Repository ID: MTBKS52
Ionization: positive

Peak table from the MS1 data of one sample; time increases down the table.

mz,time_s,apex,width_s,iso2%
128.954,572,4.2e1,13,-
117.967,572,9.0e0,4,-
143.967,572,1.6e1,6,-
111.527,572,1.4e1,5,-
102.094,573,2.2e1,9,-
142.971,573,1.3e1,3,-
111.523,574,2.2e1,13,-
241.896,576,1.7e1,5,-
182.989,577,3.3e1,11,-
143.961,577,1.6e1,5,-
186.965,577,4.3e1,7,-
115.971,577,2.0e1,8,-
275.211,578,1.6e1,5,-
130.974,579,3.0e1,16,-
110.022,580,3.4e1,31,-
155.000,580,3.2e1,8,-
169.976,581,1.3e1,3,-
115.971,583,2.0e1,3,-
102.094,585,1.8e1,15,-
112.519,585,1.3e1,9,-
184.994,586,1.5e1,3,-
183.085,587,4.7e1,5,-
130.970,587,2.5e1,4,-
115.967,587,1.4e1,3,-
111.989,588,1.8e1,4,-
143.960,588,1.3e1,7,-
201.015,589,2.6e1,7,-
201.018,589,2.8e1,10,-
241.895,590,1.7e1,6,-
155.002,591,3.9e1,9,-
115.966,592,2.3e1,3,-
130.974,594,2.9e1,7,-
113.969,595,6.0e1,26,-
186.968,595,2.8e1,5,-
113.022,596,1.1e1,13,-
415.218,597,5.1e1,4,-
113.019,597,1.4e1,10,-
243.896,597,1.1e1,7,-
169.989,597,1.0e1,5,-
460.280,598,3.9e1,4,-
111.988,598,1.8e1,3,-
184.993,599,2.3e1,6,-
115.972,599,1.6e1,3,-
100.513,599,2.9e1,32,-
143.961,599,1.3e1,8,-
112.522,599,1.1e1,5,-
158.009,599,9.1e0,6,-
139.993,600,3.1e1,4,-
201.014,600,2.5e1,7,-
447.273,600,9.9e0,5,-
185.993,602,1.6e1,5,-
115.967,603,1.6e1,6,-
111.525,603,1.9e1,5,-
191.185,603,1.4e1,3,-
155.004,604,2.8e1,10,-
102.098,604,1.7e1,4,-
347.305,606,1.3e1,3,-
130.970,607,2.6e1,15,-
135.125,608,2.6e1,3,-
191.189,608,2.2e1,4,-
360.318,609,4.4e1,3,-
158.012,609,9.5e0,7,-
1032.528,609,1.8e1,5,-
366.153,610,3.2e1,11,-
337.243,611,5.4e1,12,-
367.652,611,2.6e1,2,-
139.997,611,1.6e1,4,-
128.959,611,2.8e1,9,-
446.257,611,1.4e1,4,-
360.323,612,4.4e1,8,-
677.384,612,2.7e1,8,-
184.988,612,1.4e1,4,-
113.969,612,5.9e1,34,-
158.970,612,4.7e1,9,-
731.299,612,4.3e1,6,-
102.094,612,1.6e1,18,-
569.250,612,1.5e1,6,-
704.320,612,1.5e1,5,-
733.325,612,1.5e1,6,-
367.160,613,5.5e1,8,-
335.269,613,4.0e1,4,-
615.306,613,1.5e1,4,-
376.314,613,1.2e1,6,-
700.366,613,3.8e1,7,-
706.335,613,1.2e1,3,-
415.222,614,5.1e1,8,-
705.341,614,1.9e1,4,-
498.326,614,2.9e1,4,-
368.155,614,2.8e1,10,-
135.125,614,2.3e1,7,-
390.333,615,5.5e1,2,-
182.990,615,2.5e1,5,-
201.018,615,2.0e1,6,-
366.654,615,1.3e1,7,-
258.906,615,1.0e1,3,-
391.329,615,2.1e1,5,-
115.970,616,2.0e1,13,-
405.340,616,1.1e1,5,-
381.273,617,4.8e1,8,-
243.218,617,1.2e1,4,-
191.189,617,2.4e1,7,-
366.654,617,1.3e1,7,-
338.245,617,1.0e1,7,-
335.266,618,5.7e1,4,-
404.354,618,4.3e1,8,-
368.161,618,2.7e1,3,-
185.996,618,1.4e1,5,-
261.234,619,3.3e1,5,-
100.512,619,2.3e1,14,-
390.333,619,5.1e1,14,-
731.317,619,3.6e1,4,-
677.371,619,2.2e1,5,-
111.524,619,2.0e1,17,-
346.307,620,5.2e1,4,-
128.959,620,2.8e1,4,-
169.985,620,1.1e1,8,-
159.967,620,1.1e1,6,-
184.992,620,2.0e1,4,-
102.093,621,1.5e1,5,-
117.965,621,9.1e0,5,-
182.984,621,2.9e1,3,-
240.108,621,1.2e1,2,-
368.665,621,9.1e0,6,-
452.255,622,2.5e1,8,-
337.245,622,2.7e1,6,-
110.025,622,2.7e1,12,-
1032.566,622,1.8e1,12,-
112.520,622,1.2e1,13,-
391.330,623,1.5e1,10,-
111.988,623,1.5e1,5,-
135.123,623,1.4e1,3,-
381.269,624,3.1e1,5,-
186.967,624,2.6e1,4,-
346.303,624,3.2e1,3,-
366.157,625,2.8e1,6,-
286.640,625,9.2e0,4,-
111.525,626,1.5e1,4,-
415.222,626,1.3e1,5,-
540.311,626,9.1e0,6,-
596.300,627,1.0e1,3,-
130.973,627,2.6e1,15,-
143.968,627,1.8e1,5,-
115.971,627,1.5e1,5,-
285.131,627,1.4e1,8,-
309.213,627,1.3e1,3,-
702.353,627,1.3e1,5,-
355.279,628,2.4e1,5,-
480.304,628,1.1e1,5,-
705.844,628,3.0e1,6,-
704.837,628,1.8e1,5,-
708.435,628,1.5e1,3,-
115.964,628,1.4e1,4,-
728.285,628,9.1e0,6,-
677.387,629,3.5e1,5,-
404.346,629,4.1e1,7,-
182.990,629,2.5e1,7,-
100.012,629,1.2e1,4,-
367.150,630,6.0e1,5,-
368.155,630,3.9e1,5,-
705.336,630,3.6e1,4,-
595.296,630,3.3e1,13,-
102.094,630,1.4e1,7,-
715.332,630,1.1e1,3,-
293.216,630,1.4e1,4,-
706.850,630,1.3e1,5,-
112.523,630,1.2e1,3,-
516.326,630,1.1e1,4,-
468.320,631,2.5e1,12,-
1152.675,631,1.2e1,3,-
186.967,633,2.3e1,4,-
201.014,633,2.1e1,4,-
376.310,633,1.4e1,2,-
100.016,634,1.1e1,5,-
243.890,634,8.8e0,7,-
286.632,635,2.2e1,4,-
275.216,635,1.3e1,5,-
143.964,636,2.0e1,5,-
128.959,636,2.6e1,7,-
469.152,636,1.2e1,4,-
262.236,636,1.1e1,5,-
452.253,637,3.3e1,8,-
458.290,637,1.0e1,3,-
130.975,637,2.6e1,10,-
368.157,637,2.3e1,6,-
241.897,637,1.7e1,3,-
617.256,638,2.8e1,5,-
184.991,638,2.4e1,7,-
494.322,638,1.4e1,5,-
104.112,638,1.0e1,4,-
110.022,639,3.0e1,57,-
412.215,639,2.3e1,3,-
113.020,639,1.4e1,8,-
480.308,639,9.7e0,4,-
182.985,640,2.7e1,4,-
128.955,640,2.4e1,13,-
101.075,640,1.1e1,3,-
115.968,641,2.0e1,12,-
111.525,642,2.3e1,14,-
112.520,642,1.4e1,11,-
286.126,642,1.0e1,4,-
